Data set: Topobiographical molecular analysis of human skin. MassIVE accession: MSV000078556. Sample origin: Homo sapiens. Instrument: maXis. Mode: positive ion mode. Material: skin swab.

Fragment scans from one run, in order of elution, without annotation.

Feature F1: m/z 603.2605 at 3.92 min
masses: [600.923, 599.550, 560.182, 541.770, 534.542, 449.109, 440.199, 423.223, 397.694, 393.210, 385.083, 379.221, 367.143, 366.143, 365.135, 363.185, 340.038, 319.029, 303.150, 261.108, 257.281, 255.158, 252.940, 248.168, 229.158, 224.134, 223.076, 219.105, 207.064, 191.067, 185.022, 183.034, 160.986, 137.099, 124.089, 121.065]
heights: [64, 61, 52, 48, 61, 50, 55, 57, 52, 48, 64, 50, 57, 139, 999, 52, 50, 55, 46, 296, 46, 50, 52, 64, 57, 52, 48, 64, 46, 50, 46, 52, 52, 52, 46, 61]

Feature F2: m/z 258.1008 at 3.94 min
masses: [258.099, 256.182, 256.150, 256.093, 243.164, 240.133, 239.164, 239.129, 236.087, 227.811, 227.196, 221.159, 212.200, 198.017, 177.063, 164.078, 163.075, 160.998, 151.001, 142.972, 118.094, 117.092, 106.038, 105.034, 104.941, 103.069, 94.928]
heights: [272, 29, 28, 31, 38, 156, 32, 376, 59, 34, 32, 32, 50, 20, 41, 123, 999, 32, 31, 32, 32, 39, 208, 329, 28, 31, 28]

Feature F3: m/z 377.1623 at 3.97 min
masses: [375.143, 360.264, 357.223, 357.193, 335.088, 314.094, 313.143, 313.098, 295.077, 285.220, 284.099, 277.079, 275.145, 265.187, 261.001, 260.089, 258.102, 257.090, 246.021, 236.163, 221.156, 219.032, 214.110, 209.066, 197.120, 197.007, 191.061, 179.000, 178.086, 171.033, 163.074, 161.137, 160.990, 143.091, 125.104, 105.032]
heights: [86, 82, 106, 82, 82, 82, 98, 102, 192, 86, 102, 159, 94, 82, 82, 86, 999, 122, 86, 86, 90, 86, 86, 90, 86, 86, 77, 220, 94, 86, 86, 94, 98, 106, 90, 139]

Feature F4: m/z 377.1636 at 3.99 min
masses: [375.184, 359.123, 359.067, 355.117, 352.053, 342.230, 331.020, 319.040, 313.088, 295.084, 293.185, 293.130, 277.080, 264.229, 260.102, 259.106, 258.102, 245.064, 237.056, 225.121, 224.134, 209.071, 197.080, 197.009, 179.000, 173.054, 164.989, 163.076, 160.990, 151.111, 141.109, 136.120, 120.078, 105.049, 105.034, 95.086]
heights: [55, 60, 91, 65, 94, 65, 60, 57, 70, 170, 55, 60, 86, 83, 78, 128, 999, 57, 60, 55, 63, 63, 63, 102, 52, 55, 73, 55, 60, 68, 73, 57, 55, 76, 136, 68]

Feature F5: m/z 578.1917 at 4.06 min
masses: [578.195, 570.341, 531.287, 515.175, 486.237, 479.264, 463.075, 461.698, 460.127, 410.255, 410.102, 373.224, 368.189, 358.079, 342.076, 342.050, 341.071, 340.068, 338.106, 337.202, 337.104, 336.057, 328.078, 296.098, 296.043, 293.061, 284.160, 279.144, 271.162, 261.110, 258.121, 215.022, 197.008, 177.106, 160.988, 105.030]
heights: [69, 83, 69, 79, 79, 76, 103, 90, 93, 93, 90, 72, 86, 358, 69, 72, 121, 344, 313, 76, 999, 72, 93, 83, 76, 76, 72, 90, 69, 300, 69, 148, 79, 69, 127, 65]

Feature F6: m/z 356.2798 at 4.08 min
masses: [356.280, 345.224, 341.190, 340.206, 335.062, 331.209, 325.095, 324.196, 321.160, 317.677, 305.158, 303.200, 299.209, 296.060, 293.036, 285.181, 283.198, 277.072, 275.132, 275.109, 266.160, 261.190, 261.001, 259.093, 258.102, 254.181, 208.956, 205.154, 169.023, 163.074, 154.130, 147.117, 143.093, 137.064, 127.111, 123.117]
heights: [999, 74, 90, 67, 70, 63, 77, 63, 63, 74, 80, 77, 77, 70, 70, 110, 84, 67, 74, 67, 70, 74, 74, 63, 87, 70, 63, 70, 80, 67, 74, 70, 100, 74, 87, 140]

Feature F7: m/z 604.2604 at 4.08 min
masses: [591.079, 587.170, 566.331, 531.264, 476.652, 461.139, 447.349, 440.245, 439.707, 399.083, 387.203, 369.190, 367.209, 367.129, 366.135, 365.136, 361.157, 357.884, 334.182, 331.204, 317.210, 309.180, 283.031, 282.690, 267.052, 262.113, 261.109, 259.090, 245.121, 243.089, 241.032, 229.076, 203.114, 163.071, 149.062, 105.036]
heights: [41, 39, 39, 38, 45, 38, 36, 45, 38, 38, 66, 108, 36, 66, 300, 999, 36, 43, 43, 41, 36, 48, 41, 41, 41, 90, 273, 41, 41, 38, 43, 57, 38, 47, 36, 36]

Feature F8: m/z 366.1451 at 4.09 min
masses: [364.190, 360.851, 346.181, 346.141, 343.198, 332.160, 328.161, 310.156, 307.106, 243.173, 243.096, 235.104, 211.123, 187.065, 187.027, 178.997, 169.052, 165.076, 151.030, 149.098, 149.055, 141.055, 123.081, 117.005]
heights: [960, 730, 960, 730, 730, 846, 730, 769, 807, 615, 730, 999, 730, 960, 960, 884, 730, 807, 769, 807, 769, 884, 922, 807]

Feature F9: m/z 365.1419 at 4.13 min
masses: [363.242, 363.201, 350.296, 345.120, 334.073, 331.226, 329.213, 277.072, 272.960, 243.098, 215.094, 214.151, 209.103, 201.099, 195.101, 177.159, 167.066, 154.810, 125.088, 123.123, 118.062]
heights: [870, 677, 612, 709, 644, 838, 709, 677, 612, 612, 999, 677, 838, 838, 677, 612, 805, 773, 612, 741, 677]

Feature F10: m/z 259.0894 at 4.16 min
masses: [259.092, 257.275, 257.245, 257.100, 213.041, 195.010, 175.912, 174.102, 164.077, 156.079, 153.021, 145.120, 95.957]
heights: [999, 381, 258, 196, 247, 206, 227, 258, 206, 206, 258, 206, 237]

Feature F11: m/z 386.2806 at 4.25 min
masses: [386.280, 370.142, 369.260, 358.148, 351.254, 341.881, 340.266, 325.210, 313.259, 307.156, 306.142, 251.160, 250.159, 236.096, 210.119, 204.150, 203.145, 201.135, 195.088, 192.078, 185.063, 183.093, 182.091, 149.133, 148.083, 145.110, 140.051, 139.048, 137.087, 136.092, 133.076, 121.100, 119.058, 117.012, 110.072, 108.066]
heights: [999, 99, 64, 64, 73, 70, 70, 64, 64, 70, 73, 64, 73, 70, 64, 86, 70, 73, 70, 77, 83, 73, 338, 67, 61, 86, 83, 61, 73, 121, 70, 77, 67, 67, 73, 77]

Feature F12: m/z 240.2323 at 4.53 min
masses: [240.232, 235.010, 224.176, 223.132, 221.147, 221.111, 219.164, 219.096, 211.167, 190.101, 183.172, 173.012, 164.077, 163.076, 163.003, 159.878, 142.108, 136.903, 123.121, 123.049, 105.034]
heights: [999, 38, 40, 42, 45, 45, 57, 42, 47, 73, 65, 51, 67, 257, 42, 40, 40, 51, 40, 32, 188]

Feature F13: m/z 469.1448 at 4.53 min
masses: [469.147, 467.256, 451.320, 450.496, 449.825, 432.957, 383.017, 380.931, 380.174, 367.217, 338.061, 300.180, 279.151, 275.185, 262.117, 261.103, 261.068, 251.973, 241.937, 240.079, 211.092, 183.080, 165.979, 143.088, 108.089, 97.065]
heights: [999, 52, 61, 61, 67, 67, 64, 64, 58, 79, 76, 64, 58, 58, 64, 82, 70, 70, 73, 58, 64, 58, 64, 58, 64, 70]

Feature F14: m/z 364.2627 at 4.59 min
masses: [364.261, 345.242, 343.736, 323.187, 303.192, 299.123, 291.191, 283.205, 272.920, 243.104, 239.134, 191.100, 175.077, 164.082, 156.071, 134.100, 126.051, 106.076, 105.032, 97.102]
heights: [925, 777, 740, 777, 777, 999, 703, 703, 703, 703, 777, 851, 777, 703, 777, 962, 740, 851, 851, 888]

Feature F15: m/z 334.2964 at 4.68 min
masses: [317.915, 317.280, 317.208, 316.280, 312.099, 311.205, 299.274, 296.043, 295.127, 294.116, 293.177, 280.260, 269.253, 244.079, 235.199, 223.103, 201.113, 165.084, 150.057, 149.059, 133.101, 120.067, 116.999, 106.035, 96.131, 95.086]
heights: [132, 111, 139, 999, 132, 132, 111, 173, 132, 118, 180, 333, 146, 173, 166, 208, 160, 139, 139, 825, 153, 153, 132, 139, 166, 132]

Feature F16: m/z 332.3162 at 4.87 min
masses: [332.315, 314.310, 314.268, 304.183, 301.163, 299.288, 296.118, 295.294, 295.212, 291.218, 289.034, 288.233, 280.255, 267.049, 243.030, 223.094, 203.108, 193.074, 179.871, 178.995, 174.126, 168.109, 165.094, 155.107, 151.106, 150.062, 149.060, 147.119, 143.112, 141.031, 137.136, 129.159, 106.043, 105.035, 98.982, 98.098]
heights: [999, 87, 90, 69, 76, 90, 72, 69, 90, 79, 72, 69, 69, 69, 72, 72, 87, 97, 69, 76, 76, 72, 83, 87, 69, 90, 782, 72, 72, 69, 69, 76, 65, 231, 69, 72]

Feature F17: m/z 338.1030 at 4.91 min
masses: [336.230, 317.203, 301.211, 299.154, 295.042, 284.163, 277.115, 271.123, 238.126, 237.191, 211.098, 202.910, 177.024, 150.135, 141.085, 105.032, 95.052, 94.982]
heights: [999, 723, 792, 654, 689, 689, 654, 723, 689, 689, 792, 723, 758, 689, 723, 758, 827, 723]

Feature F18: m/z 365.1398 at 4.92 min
masses: [365.135, 362.227, 349.256, 349.188, 348.252, 323.071, 304.270, 301.139, 284.130, 280.182, 250.064, 249.153, 243.098, 218.191, 210.111, 192.149, 185.114, 165.089, 153.117, 91.053, 75.078]
heights: [999, 35, 26, 39, 159, 35, 33, 33, 35, 37, 35, 33, 25, 39, 35, 37, 33, 41, 44, 39, 37]

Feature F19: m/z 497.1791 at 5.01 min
masses: [497.179, 495.314, 495.280, 478.081, 460.469, 446.332, 441.807, 439.257, 409.253, 409.180, 387.200, 326.165, 326.122, 324.042, 322.112, 317.143, 313.150, 299.196, 294.134, 293.204, 284.138, 263.129, 262.110, 261.111, 195.137, 192.025, 119.088, 101.060, 91.056]
heights: [999, 43, 64, 70, 58, 58, 67, 58, 82, 58, 67, 64, 61, 61, 67, 70, 82, 64, 97, 61, 79, 61, 61, 67, 64, 70, 58, 61, 64]

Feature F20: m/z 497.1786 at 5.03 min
masses: [497.178, 495.343, 495.245, 494.306, 477.251, 460.737, 453.976, 445.291, 443.681, 412.247, 351.734, 347.107, 314.217, 307.193, 303.124, 297.142, 291.205, 284.083, 279.905, 275.152, 273.814, 261.110, 246.933, 211.173, 204.147, 203.001, 199.874, 198.093, 195.087, 193.118, 147.114, 138.062, 125.093, 121.104, 110.074, 93.069]
heights: [999, 43, 48, 40, 55, 45, 62, 50, 50, 45, 55, 45, 45, 59, 48, 50, 52, 45, 50, 57, 55, 67, 45, 67, 45, 50, 50, 74, 52, 52, 55, 50, 57, 62, 48, 50]

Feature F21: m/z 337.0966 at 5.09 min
masses: [335.215, 335.139, 325.135, 313.217, 303.039, 295.045, 277.208, 258.188, 225.112, 223.091, 177.090, 152.066, 141.107, 139.045]
heights: [999, 449, 449, 428, 408, 530, 428, 408, 428, 469, 408, 428, 449, 489]

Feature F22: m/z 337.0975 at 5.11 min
masses: [335.218, 335.179, 316.180, 295.045, 281.074, 280.105, 276.734, 276.099, 273.140, 255.120, 255.098, 250.143, 237.158, 235.132, 220.219, 201.113, 193.090, 191.142, 176.070, 135.116, 119.088]
heights: [999, 165, 305, 258, 294, 282, 270, 294, 258, 270, 223, 270, 258, 223, 235, 247, 270, 247, 235, 223, 270]

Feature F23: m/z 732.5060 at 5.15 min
masses: [730.399, 659.210, 471.098, 453.155, 437.198, 406.045, 392.217, 332.175, 323.155, 319.302, 318.299, 317.323, 316.318, 301.290, 300.285, 293.112, 291.154, 285.169, 282.274, 270.278, 264.263, 252.270, 251.103, 247.067, 227.118, 191.106, 189.094, 184.201, 177.050, 152.149, 138.060, 133.069, 131.869, 121.103, 113.058, 111.122]
heights: [36, 37, 34, 39, 158, 37, 43, 31, 34, 444, 999, 60, 129, 43, 92, 37, 33, 33, 113, 31, 36, 33, 39, 33, 43, 31, 31, 34, 33, 34, 33, 31, 36, 37, 31, 31]

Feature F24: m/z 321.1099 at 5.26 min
masses: [321.109, 319.184, 299.137, 291.901, 276.910, 256.144, 246.224, 207.061, 177.093, 167.082, 162.100, 158.931, 131.042]
heights: [999, 45, 45, 45, 56, 43, 45, 43, 41, 47, 47, 43, 47]

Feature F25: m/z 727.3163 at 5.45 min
masses: [727.318, 723.367, 716.803, 667.291, 642.384, 623.366, 597.084, 587.242, 547.281, 451.290, 427.221, 408.227, 400.188, 337.102, 333.165, 307.124, 272.290, 253.155, 250.908, 225.165, 223.141, 209.117, 170.102, 168.099, 163.110, 158.103, 157.097, 149.058, 148.122, 145.105, 141.074, 134.103, 131.085, 117.075, 109.067, 91.053]
heights: [999, 136, 91, 91, 95, 83, 95, 83, 83, 99, 87, 87, 83, 161, 87, 83, 87, 103, 91, 95, 103, 91, 91, 87, 87, 87, 83, 83, 83, 95, 99, 107, 83, 95, 87, 116]

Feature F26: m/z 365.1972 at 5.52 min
masses: [349.236, 348.251, 348.174, 347.183, 345.224, 342.127, 341.120, 323.128, 320.270, 306.113, 305.113, 259.170, 243.158, 237.228, 234.145, 225.151, 219.214, 211.147, 194.072, 189.111, 177.140, 177.091, 172.947, 154.931, 149.117, 148.076, 136.920, 135.083, 125.095, 122.093, 106.032, 105.033]
heights: [158, 375, 158, 250, 208, 183, 350, 150, 225, 175, 142, 200, 899, 167, 200, 191, 167, 158, 183, 183, 167, 999, 175, 200, 191, 175, 175, 175, 158, 183, 242, 641]

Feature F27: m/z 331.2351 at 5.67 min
masses: [329.212, 315.247, 311.237, 309.197, 300.166, 298.237, 295.240, 281.858, 279.244, 276.202, 271.212, 254.016, 241.044, 237.081, 229.115, 207.104, 193.995, 164.071, 163.074, 153.127, 150.059, 149.060, 148.849, 143.000, 119.047, 109.075, 105.033]
heights: [159, 74, 99, 71, 67, 67, 78, 74, 74, 85, 244, 67, 67, 78, 81, 71, 67, 74, 205, 71, 117, 999, 71, 99, 282, 95, 251]

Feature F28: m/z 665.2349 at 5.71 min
masses: [663.496, 662.414, 645.043, 625.343, 613.333, 605.396, 577.205, 537.276, 454.281, 450.255, 449.290, 441.326, 435.240, 365.142, 355.260, 353.134, 353.073, 352.122, 351.119, 339.107, 338.109, 337.103, 319.925, 317.213, 311.263, 279.181, 240.853, 235.138, 233.105, 208.061, 196.141, 193.118, 155.084, 149.063, 145.103, 119.049]
heights: [46, 54, 52, 52, 60, 52, 76, 54, 60, 54, 65, 52, 52, 52, 60, 112, 63, 319, 999, 76, 161, 934, 57, 63, 65, 52, 63, 52, 52, 63, 60, 63, 87, 57, 54, 68]

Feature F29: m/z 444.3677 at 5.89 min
masses: [444.367, 429.402, 427.102, 424.259, 409.306, 403.225, 397.230, 384.970, 359.014, 326.269, 319.125, 296.101, 284.297, 272.064, 268.973, 266.254, 213.154, 209.025, 173.198, 171.087, 153.061, 143.086, 129.071, 111.080, 109.102]
heights: [999, 90, 148, 78, 74, 78, 86, 74, 86, 94, 82, 121, 90, 101, 82, 98, 109, 94, 74, 94, 82, 78, 82, 82, 90]

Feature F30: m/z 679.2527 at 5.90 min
masses: [677.330, 541.307, 503.724, 411.166, 397.179, 386.243, 367.145, 366.140, 365.261, 365.136, 351.690, 339.116, 338.201, 338.108, 337.200, 337.105, 336.155, 335.230, 335.184, 327.221, 317.176, 316.120, 309.127, 291.164, 271.156, 262.993, 259.186, 237.035, 223.097, 213.125, 193.082, 191.109, 180.985, 177.165, 164.084, 150.984]
heights: [83, 36, 31, 39, 37, 40, 52, 171, 45, 786, 33, 54, 45, 416, 55, 999, 31, 31, 83, 31, 76, 37, 31, 31, 34, 31, 37, 37, 31, 30, 33, 36, 34, 33, 43, 31]

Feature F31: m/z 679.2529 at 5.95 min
masses: [677.316, 673.850, 648.598, 643.398, 627.414, 581.357, 534.762, 468.965, 425.965, 424.710, 420.239, 390.734, 382.100, 366.136, 365.136, 355.157, 339.108, 338.108, 337.104, 336.958, 335.168, 325.149, 321.153, 294.178, 291.195, 288.868, 280.924, 242.984, 221.070, 181.108, 171.103, 163.072, 149.059, 145.103, 131.071, 105.039]
heights: [40, 28, 27, 31, 27, 27, 27, 28, 31, 29, 28, 28, 36, 148, 449, 44, 59, 220, 999, 29, 27, 31, 27, 31, 27, 35, 27, 25, 25, 25, 42, 44, 28, 25, 27, 25]

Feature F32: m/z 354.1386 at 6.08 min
masses: [354.138, 345.109, 338.260, 325.078, 308.097, 303.081, 298.309, 294.117, 293.118, 282.095, 214.984, 182.035, 181.035, 163.075, 145.065, 106.040, 105.034, 104.975, 97.982, 93.065]
heights: [999, 74, 57, 60, 57, 80, 65, 137, 117, 65, 57, 57, 60, 458, 46, 68, 512, 60, 60, 65]

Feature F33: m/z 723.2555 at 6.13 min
masses: [383.111, 382.114, 381.110, 163.073]
heights: [142, 273, 999, 32]

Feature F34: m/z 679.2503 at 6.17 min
masses: [675.372, 661.432, 660.553, 656.400, 639.148, 580.372, 545.339, 532.608, 525.218, 512.253, 470.680, 469.322, 392.099, 391.335, 382.096, 381.692, 369.121, 367.135, 366.140, 365.797, 365.137, 354.148, 340.262, 338.105, 337.202, 337.105, 336.370, 335.233, 319.190, 294.209, 287.747, 283.028, 251.141, 163.077, 149.095, 93.069]
heights: [25, 22, 24, 22, 23, 23, 23, 21, 23, 23, 25, 21, 24, 22, 27, 25, 22, 47, 294, 25, 999, 24, 22, 68, 25, 569, 23, 28, 31, 21, 24, 21, 22, 38, 23, 21]

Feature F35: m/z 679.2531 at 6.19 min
masses: [602.422, 599.433, 598.484, 528.331, 493.335, 490.381, 475.381, 444.339, 395.295, 393.048, 367.150, 366.684, 366.138, 365.133, 347.186, 343.158, 339.129, 339.096, 338.100, 337.105, 336.947, 333.034, 331.203, 323.155, 319.183, 314.193, 247.195, 203.106, 197.156, 177.061, 169.039, 161.132, 151.035, 116.963, 98.066, 79.932]
heights: [62, 91, 57, 49, 65, 57, 70, 57, 49, 49, 75, 57, 291, 999, 88, 49, 49, 54, 119, 820, 54, 57, 65, 62, 83, 49, 75, 60, 49, 49, 62, 67, 62, 62, 49, 62]

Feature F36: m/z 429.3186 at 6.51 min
masses: [429.317, 427.326, 427.298, 419.277, 411.367, 396.204, 393.350, 380.217, 374.323, 369.298, 324.827, 324.318, 311.309, 308.191, 251.018, 237.985, 235.211, 217.135, 217.103, 215.197, 197.126, 179.176, 177.111, 175.158, 166.058, 159.117, 149.133, 147.118, 147.061, 145.108, 144.097, 137.092, 137.055, 133.085, 129.071, 109.103]
heights: [999, 30, 30, 31, 50, 32, 36, 31, 34, 58, 34, 28, 28, 28, 31, 30, 28, 32, 31, 83, 28, 50, 30, 31, 40, 31, 32, 30, 28, 51, 32, 32, 31, 30, 28, 28]

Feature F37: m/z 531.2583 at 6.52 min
masses: [531.256, 529.352, 513.306, 494.303, 492.331, 491.348, 451.361, 439.269, 429.773, 428.300, 427.304, 411.316, 409.260, 406.277, 382.337, 363.242, 320.701, 319.222, 298.139, 284.164, 283.157, 273.170, 265.147, 265.102, 258.191, 243.148, 222.150, 221.075, 209.152, 209.111, 195.065, 180.961, 171.142, 151.033, 142.938, 125.939]
heights: [999, 23, 10, 8, 8, 13, 28, 9, 8, 14, 17, 13, 9, 10, 8, 20, 10, 11, 12, 9, 29, 8, 12, 10, 13, 8, 8, 11, 9, 8, 7, 7, 8, 7, 48, 9]

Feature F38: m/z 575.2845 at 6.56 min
masses: [575.284, 573.394, 572.357, 523.420, 510.975, 495.315, 494.303, 491.348, 480.798, 471.330, 455.333, 427.294, 411.198, 407.276, 397.702, 397.262, 379.178, 365.133, 363.241, 343.685, 341.771, 338.111, 337.100, 295.076, 273.160, 249.125, 242.120, 239.087, 177.115, 163.076, 151.034, 149.057, 142.938, 133.086, 105.035, 104.998]
heights: [999, 46, 30, 27, 21, 41, 51, 21, 22, 30, 66, 22, 20, 25, 23, 27, 46, 20, 20, 20, 27, 33, 80, 23, 23, 26, 21, 30, 26, 59, 32, 76, 63, 31, 21, 22]

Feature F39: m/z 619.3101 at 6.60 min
masses: [619.310, 617.411, 616.486, 615.492, 540.433, 539.346, 515.348, 501.362, 500.360, 499.360, 453.227, 447.711, 379.221, 365.123, 337.107, 319.221, 315.092, 309.126, 306.180, 301.039, 283.115, 282.099, 265.100, 253.155, 243.125, 239.085, 221.138, 199.099, 195.061, 189.044, 185.071, 173.017, 151.034, 142.939, 142.013, 131.069]
heights: [999, 27, 23, 28, 21, 18, 29, 44, 54, 127, 21, 21, 20, 20, 30, 19, 19, 23, 19, 23, 18, 19, 25, 18, 31, 34, 18, 22, 28, 35, 21, 18, 18, 45, 20, 18]

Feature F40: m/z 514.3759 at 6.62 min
masses: [514.371, 512.416, 511.357, 511.234, 508.838, 507.878, 506.915, 506.868, 506.366, 505.864, 502.239, 497.333, 496.389, 495.389, 491.372, 477.360, 477.315, 476.374, 472.316, 460.379, 417.744, 417.233, 414.765, 408.231, 407.255, 366.124, 317.706, 250.152, 249.153, 239.180, 177.110, 144.099, 133.086, 128.153, 124.078, 113.126]
heights: [999, 910, 119, 135, 402, 110, 131, 148, 368, 474, 97, 110, 182, 300, 97, 114, 102, 97, 106, 106, 102, 169, 152, 119, 97, 102, 106, 102, 106, 114, 169, 114, 262, 93, 93, 97]
